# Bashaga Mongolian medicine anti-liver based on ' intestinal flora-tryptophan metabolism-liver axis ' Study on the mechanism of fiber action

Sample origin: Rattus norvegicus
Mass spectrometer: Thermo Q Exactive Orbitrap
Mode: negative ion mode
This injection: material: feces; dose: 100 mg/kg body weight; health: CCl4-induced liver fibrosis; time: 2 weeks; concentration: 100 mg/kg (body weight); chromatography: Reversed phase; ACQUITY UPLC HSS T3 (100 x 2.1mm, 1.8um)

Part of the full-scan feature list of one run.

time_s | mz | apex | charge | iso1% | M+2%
674 | 415.3212 | 4.1e4 | - | - | -
674 | 686.4657 | 4.0e4 | - | - | -
674 | 604.5063 | 3.2e4 | - | - | -
676 | 631.5258 | 3.3e5 | 1 | 43 | -
676 | 591.4624 | 3.0e5 | 1 | 35 | 14
676 | 115.9154 | 1.7e5 | - | - | -
676 | 146.9205 | 1.6e5 | - | - | -
676 | 429.1731 | 1.4e5 | 1 | 17 | -
676 | 412.2889 | 1.4e5 | - | - | -
676 | 387.9345 | 6.3e4 | - | - | -
676 | 173.9251 | 5.1e4 | - | - | -
676 | 102.9364 | 5.0e4 | - | - | -
676 | 130.0398 | 4.3e4 | - | - | -
676 | 128.9273 | 4.2e4 | - | - | -
676 | 218.8516 | 4.2e4 | - | - | -
676 | 475.2857 | 4.2e4 | - | - | -
676 | 144.9281 | 4.0e4 | - | - | -
678 | 566.3538 | 4.7e5 | 1 | 32 | -
678 | 521.2938 | 1.2e5 | 1 | 35 | -
678 | 367.2635 | 9.7e4 | - | - | -
678 | 613.4438 | 7.9e4 | - | - | -
678 | 495.3144 | 7.5e4 | - | - | -
678 | 145.0499 | 5.0e4 | - | - | -
678 | 512.3048 | 4.6e4 | - | - | -
678 | 676.4383 | 3.7e4 | - | - | -
680 | 313.2381 | 3.2e5 | - | - | -
680 | 106.0397 | 1.9e5 | - | - | -
680 | 614.5357 | 1.5e5 | - | - | -
680 | 350.9277 | 8.4e4 | - | - | -
680 | 271.2276 | 7.0e4 | - | - | -
680 | 761.5206 | 5.8e4 | - | - | -
680 | 532.3415 | 3.6e4 | - | - | -
680 | 635.4500 | 3.6e4 | - | - | -
680 | 357.8891 | 3.3e4 | - | - | -
680 | 619.4566 | 3.1e4 | - | - | -
682 | 567.4623 | 3.6e5 | 1 | 32 | -
682 | 405.1734 | 2.9e5 | 1 | 23 | -
682 | 325.2743 | 1.1e5 | - | - | -
682 | 748.9298 | 6.1e4 | - | - | -
682 | 174.0009 | 4.2e4 | - | - | -
